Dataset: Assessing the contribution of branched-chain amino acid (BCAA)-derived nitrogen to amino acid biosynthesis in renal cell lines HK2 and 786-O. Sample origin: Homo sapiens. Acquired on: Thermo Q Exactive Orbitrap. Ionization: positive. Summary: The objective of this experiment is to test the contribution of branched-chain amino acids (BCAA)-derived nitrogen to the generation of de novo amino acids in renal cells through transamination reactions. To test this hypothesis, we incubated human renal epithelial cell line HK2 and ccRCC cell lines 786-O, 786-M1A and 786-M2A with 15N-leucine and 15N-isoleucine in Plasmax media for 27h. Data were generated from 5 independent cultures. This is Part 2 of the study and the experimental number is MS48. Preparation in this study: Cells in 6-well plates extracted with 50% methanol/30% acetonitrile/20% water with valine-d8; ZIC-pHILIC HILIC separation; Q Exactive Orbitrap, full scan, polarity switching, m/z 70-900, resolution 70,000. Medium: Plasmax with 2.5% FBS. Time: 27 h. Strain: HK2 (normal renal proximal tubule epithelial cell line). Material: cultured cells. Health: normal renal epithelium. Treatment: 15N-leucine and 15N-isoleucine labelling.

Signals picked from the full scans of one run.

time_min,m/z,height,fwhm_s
10.34,215.163,1.3e5,10
10.34,432.067,1.2e5,15
10.34,328.185,1.2e5,18
10.34,220.169,1.2e5,16
10.34,172.109,9.9e4,9
10.34,316.187,9.6e4,8
10.34,250.987,8.7e4,9
10.36,164.066,3.2e5,44
10.36,253.179,2.4e5,23
10.36,526.429,2.1e5,21
10.36,537.164,2.1e5,40
10.36,244.117,1.7e5,15
10.36,89.071,1.6e5,16
10.36,125.107,1.6e5,31
10.36,122.081,1.5e5,18
10.36,277.198,1.3e5,21
10.36,143.081,1.3e5,19
10.36,392.286,1.1e5,16
10.36,167.106,1.1e5,6
10.36,138.066,1.1e5,24
10.36,174.112,9.4e4,18
10.36,304.298,9.0e4,10
10.38,235.912,1.1e6,53
10.38,103.955,4.1e5,52
10.38,132.065,3.9e5,9
10.38,374.036,3.8e5,8
10.38,246.180,3.1e5,13
10.38,172.096,2.3e5,39
10.38,163.053,1.9e5,20
10.38,610.181,1.7e5,23
10.38,239.148,1.6e5,16
10.38,245.149,1.5e5,25
10.38,190.049,1.4e5,20
10.38,125.090,1.3e5,14
10.38,104.074,1.3e5,15
10.38,188.127,1.2e5,11
10.38,614.481,1.1e5,13
10.38,145.979,1.1e5,11
10.38,112.050,1.0e5,9
10.38,142.086,1.0e5,19
10.38,160.180,1.0e5,8
10.38,264.158,9.7e4,21
10.40,666.130,7.3e5,10
10.40,145.985,5.3e5,48
10.40,220.081,3.5e5,10
10.40,427.152,2.3e5,5
10.40,232.039,2.0e5,9
10.40,127.086,2.0e5,21
10.40,297.146,1.6e5,6
10.40,289.255,1.6e5,20
10.40,194.048,1.4e5,13
10.40,333.568,1.2e5,9
10.40,350.121,1.2e5,9
10.40,212.009,1.2e5,12
10.40,245.185,1.0e5,9
10.40,112.086,9.6e4,14
10.40,447.218,9.2e4,9
10.42,105.074,1.0e6,23
10.42,261.120,6.7e5,42
10.42,352.054,6.7e5,21
10.42,275.103,5.8e5,6
10.42,193.094,3.5e5,6
10.42,301.141,3.4e5,9
10.42,367.163,3.3e5,6
10.42,344.033,2.6e5,34
10.42,174.991,2.2e5,40
10.42,342.201,1.7e5,9
10.42,365.104,1.6e5,4
10.42,145.097,1.5e5,13
10.42,430.070,1.5e5,7
10.42,148.096,1.5e5,34
10.42,217.154,1.3e5,4
10.42,228.122,1.2e5,19
10.44,172.115,8.6e5,249
10.44,348.069,6.7e5,15
10.44,332.184,3.3e5,48
10.44,316.283,2.9e5,24
10.44,345.125,2.0e5,6
10.44,81.044,1.9e5,6
10.44,212.065,1.8e5,16
10.44,212.012,1.5e5,6
10.44,190.118,1.5e5,14
10.46,101.059,6.0e5,12
10.46,212.080,3.7e5,29
10.46,329.173,3.1e5,7
10.46,681.118,2.5e5,12
10.46,306.180,2.2e5,23
10.46,348.043,2.2e5,16
10.46,381.144,1.8e5,6
10.46,192.039,1.5e5,7
10.46,212.111,1.4e5,11
10.46,300.201,1.3e5,10
10.48,306.074,5.0e5,16
10.48,270.147,4.9e5,7
10.48,100.075,4.5e5,19
10.48,248.034,4.2e5,9
10.48,347.042,3.9e5,12
10.48,219.097,3.5e5,6
10.48,477.140,3.0e5,6
10.48,88.039,2.7e5,7
